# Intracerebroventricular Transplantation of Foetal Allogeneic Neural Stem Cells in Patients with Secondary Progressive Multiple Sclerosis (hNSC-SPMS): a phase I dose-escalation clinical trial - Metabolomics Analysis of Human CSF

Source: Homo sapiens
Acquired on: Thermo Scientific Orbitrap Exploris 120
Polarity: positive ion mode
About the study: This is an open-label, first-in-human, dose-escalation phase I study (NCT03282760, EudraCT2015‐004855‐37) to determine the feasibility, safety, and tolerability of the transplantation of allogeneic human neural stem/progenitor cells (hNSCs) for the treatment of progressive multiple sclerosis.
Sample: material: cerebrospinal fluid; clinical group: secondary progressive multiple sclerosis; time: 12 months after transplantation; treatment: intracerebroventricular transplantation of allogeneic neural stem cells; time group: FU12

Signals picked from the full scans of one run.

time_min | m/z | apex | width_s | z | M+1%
3.74 | 113.0711 | 1.1e6 | 1 | - | -
3.74 | 83.0605 | 9.9e5 | 1 | - | -
3.74 | 124.0870 | 9.9e5 | 1 | - | -
3.74 | 780.1923 | 8.4e5 | 2 | - | -
3.77 | 595.2225 | 4.1e6 | 2 | 1 | 42
3.78 | 74.0965 | 1.7e6 | 24 | 1 | 3
3.78 | 543.1004 | 6.9e6 | 2 | 1 | 43
3.78 | 633.1506 | 5.6e6 | 3 | 1 | 56
3.78 | 559.1316 | 4.0e6 | 3 | 1 | 44
3.78 | 425.2148 | 3.5e6 | 4 | 1 | 22
3.78 | 540.8897 | 9.2e5 | 2 | 1 | 9
3.78 | 608.8773 | 8.7e5 | 2 | 1 | 11
3.79 | 226.9514 | 2.0e7 | 2 | 1 | 4
3.79 | 90.9768 | 1.1e7 | 2 | 1 | 1
3.79 | 430.9138 | 6.1e6 | 2 | 1 | 8
3.79 | 362.9264 | 5.5e6 | 2 | 1 | 6
3.79 | 158.9640 | 4.7e6 | 2 | - | -
3.79 | 498.9015 | 4.3e6 | 2 | 1 | 8
3.79 | 566.8889 | 2.8e6 | 2 | 1 | 9
3.79 | 294.9389 | 2.3e6 | 2 | 1 | 5
3.79 | 634.8765 | 2.1e6 | 2 | 1 | 11
3.79 | 702.8640 | 1.9e6 | 2 | 1 | 11
3.79 | 485.1128 | 1.8e6 | 3 | 1 | 32
3.79 | 770.8514 | 1.4e6 | 1 | 1 | 13
3.79 | 838.8386 | 1.2e6 | 2 | 1 | 15
3.79 | 906.8263 | 8.0e5 | 1 | 1 | 16
3.79 | 538.1450 | 2.5e6 | 3 | 1 | 39
3.79 | 808.5834 | 1.4e6 | 2 | 1 | 50
3.79 | 782.5676 | 1.3e6 | 2 | 1 | 45
3.79 | 521.1184 | 9.4e5 | 3 | 1 | 42
3.79 | 247.1666 | 4.4e6 | 1 | 1 | 12
3.79 | 304.8944 | 2.4e6 | 1 | - | -
3.79 | 121.9663 | 2.3e6 | 1 | - | -
3.79 | 123.9645 | 1.5e6 | 1 | - | -
3.79 | 103.9555 | 1.4e6 | 1 | - | -
3.79 | 140.0683 | 1.3e6 | 1 | - | -
3.79 | 372.8818 | 1.2e6 | 1 | - | -
3.79 | 559.0744 | 8.2e5 | 2 | 1 | 42
3.80 | 144.9822 | 5.6e7 | 1 | 1 | 5
3.80 | 223.9884 | 2.1e6 | 11 | 1 | 8
3.80 | 118.0864 | 9.1e5 | 17 | - | -
3.80 | 94.0453 | 6.3e6 | 1 | - | -
3.80 | 99.0135 | 5.7e6 | 1 | - | -
3.80 | 68.9935 | 2.8e6 | 1 | - | -
3.80 | 82.5371 | 2.3e6 | 2 | - | -
3.80 | 99.0112 | 1.8e6 | 5 | - | -
3.80 | 80.0495 | 8.1e5 | 1 | - | -
3.81 | 111.0204 | 8.1e7 | 2 | - | -
3.81 | 182.9851 | 7.2e7 | 4 | 1 | 5
3.81 | 112.0181 | 3.2e7 | 2 | 1 | 0
3.81 | 141.9586 | 3.2e7 | 4 | 1 | 3
3.81 | 99.5124 | 1.8e7 | 2 | - | -
3.81 | 109.5218 | 1.7e7 | 2 | - | -
3.81 | 98.0138 | 1.2e7 | 2 | - | -
3.81 | 287.8889 | 9.2e6 | 2 | 1 | 6
3.81 | 89.0085 | 8.8e6 | 1 | - | -
3.81 | 90.5070 | 8.6e6 | 2 | - | -
3.81 | 159.9692 | 8.3e6 | 4 | 1 | 3
3.81 | 181.9883 | 7.5e6 | 1 | - | -
3.81 | 100.5101 | 7.2e6 | 2 | - | -
3.81 | 186.9810 | 6.9e6 | 2 | 1 | 4
3.81 | 328.9155 | 6.6e6 | 1 | 1 | 9
3.81 | 139.9880 | 6.4e6 | 2 | 1 | 5
3.81 | 113.0169 | 5.1e6 | 2 | - | -
3.81 | 180.9898 | 4.8e6 | 4 | 1 | 4
3.81 | 110.5206 | 4.6e6 | 7 | - | -
3.81 | 420.7637 | 4.4e6 | 3 | 2 | 53
3.81 | 163.9905 | 4.3e6 | 3 | 1 | 6
3.81 | 140.9618 | 3.8e6 | 1 | - | -
3.81 | 407.7558 | 3.3e6 | 3 | 2 | 54
3.81 | 132.5313 | 3.2e6 | 2 | - | -
3.81 | 111.5192 | 3.2e6 | 2 | - | -
3.81 | 91.5047 | 3.0e6 | 2 | - | -
3.81 | 138.9954 | 2.5e6 | 4 | - | -
3.81 | 286.8920 | 2.3e6 | 1 | - | -
3.81 | 305.8995 | 2.0e6 | 2 | - | -
3.81 | 140.9958 | 1.8e6 | 2 | - | -
3.81 | 183.9856 | 1.6e6 | 4 | 2 | 24
3.81 | 184.0015 | 1.6e6 | 2 | - | -
3.81 | 327.9185 | 1.5e6 | 1 | - | -
3.81 | 112.5182 | 1.5e6 | 2 | - | -
3.81 | 100.0114 | 1.3e6 | 2 | - | -
3.81 | 100.0138 | 1.2e6 | 2 | - | -
3.81 | 285.8936 | 1.2e6 | 1 | - | -
3.81 | 185.9834 | 1.1e6 | 1 | - | -
3.81 | 326.9203 | 1.0e6 | 1 | - | -
3.81 | 224.0117 | 9.3e5 | 3 | - | -
3.81 | 167.9864 | 8.9e5 | 2 | - | -
3.81 | 433.2976 | 8.9e5 | 2 | - | -
3.81 | 200.0005 | 8.7e5 | 5 | - | -
3.81 | 226.0121 | 8.3e5 | 2 | - | -
3.81 | 119.5280 | 8.2e5 | 3 | - | -
3.81 | 101.5090 | 8.1e5 | 2 | - | -
3.81 | 158.9722 | 8.0e5 | 1 | - | -
3.81 | 119.0294 | 7.9e5 | 2 | - | -
3.81 | 110.0202 | 2.1e8 | 6 | - | -
3.81 | 89.5069 | 9.4e7 | 8 | - | -
3.81 | 154.9902 | 4.8e7 | 6 | - | -
3.81 | 110.5218 | 1.8e7 | 6 | - | -
3.81 | 109.0226 | 1.3e7 | 7 | - | -
3.81 | 131.5336 | 9.1e6 | 2 | - | -
3.81 | 205.0171 | 8.5e6 | 4 | 1 | 7
3.81 | 102.0340 | 7.8e6 | 2 | - | -
3.81 | 111.5220 | 7.6e6 | 2 | - | -
3.81 | 118.5278 | 6.6e6 | 7 | - | -
3.81 | 130.5334 | 5.9e6 | 6 | - | -
3.81 | 112.5197 | 3.3e6 | 2 | - | -
3.81 | 90.5260 | 2.9e6 | 2 | - | -
3.81 | 152.9949 | 2.7e6 | 6 | - | -
3.81 | 153.9934 | 2.6e6 | 2 | - | -
3.81 | 112.9669 | 2.4e6 | 2 | - | -
3.81 | 209.0130 | 2.0e6 | 2 | 1 | 10
3.81 | 167.0128 | 1.7e6 | 1 | - | -
3.81 | 139.9633 | 1.7e6 | 5 | - | -
3.81 | 115.9642 | 1.5e6 | 1 | - | -
3.81 | 125.9863 | 1.4e6 | 2 | - | -
3.81 | 122.5473 | 1.2e6 | 2 | - | -
3.81 | 132.0352 | 9.8e5 | 2 | - | -
3.81 | 433.7715 | 9.0e5 | 2 | 2 | 43
3.81 | 90.0054 | 8.6e5 | 6 | - | -
3.82 | 115.0157 | 8.9e6 | 2 | - | -
3.82 | 99.0138 | 8.1e6 | 7 | - | -
3.82 | 116.0151 | 6.0e6 | 2 | - | -
3.82 | 95.5019 | 5.0e6 | 2 | - | -
3.82 | 104.5072 | 4.5e6 | 2 | - | -
3.82 | 194.9750 | 4.0e6 | 2 | 1 | 5
3.82 | 336.9097 | 2.6e6 | 2 | 1 | 6
3.82 | 81.5206 | 2.1e6 | 2 | - | -
3.82 | 295.8831 | 2.1e6 | 2 | - | -
3.82 | 119.0138 | 1.9e6 | 8 | - | -
3.82 | 156.9906 | 1.8e6 | 5 | - | -
3.82 | 786.6013 | 1.8e6 | 5 | 1 | 47
3.82 | 90.0071 | 1.8e6 | 6 | - | -
3.82 | 115.5159 | 1.2e6 | 1 | - | -
3.82 | 297.8798 | 1.2e6 | 2 | 1 | 19
3.82 | 340.9053 | 1.0e6 | 2 | - | -
3.82 | 193.9772 | 8.6e5 | 2 | - | -
3.82 | 93.5040 | 1.2e7 | 2 | - | -
3.82 | 190.9793 | 1.1e7 | 2 | 1 | 6
3.82 | 102.5093 | 1.1e7 | 2 | - | -
3.82 | 94.5025 | 7.0e6 | 2 | - | -
3.82 | 171.9848 | 6.8e6 | 2 | 1 | 6
3.82 | 103.5078 | 6.3e6 | 2 | - | -
3.82 | 149.9528 | 6.1e6 | 2 | - | -
3.82 | 151.9497 | 3.5e6 | 2 | 1 | 11
3.82 | 175.9804 | 2.5e6 | 2 | 1 | 8
3.82 | 68.9935 | 2.3e6 | 1 | - | -
3.82 | 130.5217 | 1.8e6 | 6 | - | -
3.82 | 114.5189 | 1.4e6 | 2 | - | -
3.82 | 167.9634 | 1.2e6 | 2 | - | -
3.82 | 628.1952 | 1.1e6 | 11 | - | -
3.82 | 130.9583 | 1.1e6 | 2 | - | -
3.82 | 121.9580 | 1.0e6 | 2 | - | -
3.82 | 115.5163 | 9.8e5 | 2 | - | -
3.83 | 77.9988 | 3.1e6 | 3 | - | -
3.83 | 760.5856 | 1.5e6 | 5 | 1 | 46
3.83 | 167.9985 | 1.7e6 | 9 | - | -
3.83 | 195.9934 | 1.6e6 | 8 | - | -
3.83 | 87.0041 | 9.3e5 | 9 | - | -
3.83 | 155.9936 | 1.9e6 | 7 | 1 | 10
3.84 | 98.5122 | 1.1e8 | 8 | 1 | 6
3.84 | 97.5146 | 7.0e6 | 8 | - | -
3.84 | 90.0085 | 5.5e6 | 8 | - | -
3.84 | 88.5092 | 5.4e6 | 8 | - | -
3.84 | 110.5189 | 3.0e6 | 6 | - | -
3.84 | 519.1391 | 1.4e6 | 21 | 1 | 38
3.84 | 147.0309 | 9.3e5 | 6 | - | -
3.85 | 90.5071 | 3.9e6 | 1 | - | -
3.85 | 68.9935 | 3.9e6 | 3 | - | -
3.85 | 77.9988 | 3.4e6 | 5 | - | -
3.85 | 126.9721 | 1.2e6 | 9 | - | -
3.85 | 109.5243 | 1.1e6 | 4 | - | -
3.85 | 113.9638 | 2.9e7 | 8 | 1 | 2
3.85 | 172.0055 | 8.4e5 | 6 | - | -
3.86 | 131.9743 | 4.0e6 | 9 | 1 | 3
3.86 | 112.5278 | 2.3e6 | 8 | - | -
3.86 | 155.9907 | 1.2e6 | 6 | - | -
3.86 | 91.5047 | 1.2e6 | 1 | - | -
3.87 | 111.9685 | 1.5e6 | 8 | - | -
3.88 | 116.5243 | 1.2e6 | 9 | - | -
3.88 | 91.5047 | 9.2e5 | 5 | - | -
3.89 | 554.1763 | 9.3e5 | 36 | - | -
3.90 | 172.9563 | 1.5e6 | 3 | - | -
3.91 | 102.5093 | 1.9e6 | 6 | - | -
3.91 | 99.5124 | 5.0e6 | 3 | - | -
3.94 | 90.5070 | 1.9e6 | 5 | - | -
3.95 | 99.5126 | 4.0e6 | 1 | - | -
4.01 | 99.5124 | 3.2e6 | 4 | - | -
4.03 | 90.5073 | 9.0e5 | 3 | - | -
4.06 | 99.5126 | 2.6e6 | 2 | - | -
4.10 | 99.5126 | 2.1e6 | 2 | - | -
4.17 | 171.9930 | 1.0e6 | 27 | - | -
4.18 | 199.9879 | 9.2e5 | 19 | 1 | 6
4.26 | 118.0864 | 8.3e5 | 6 | - | -
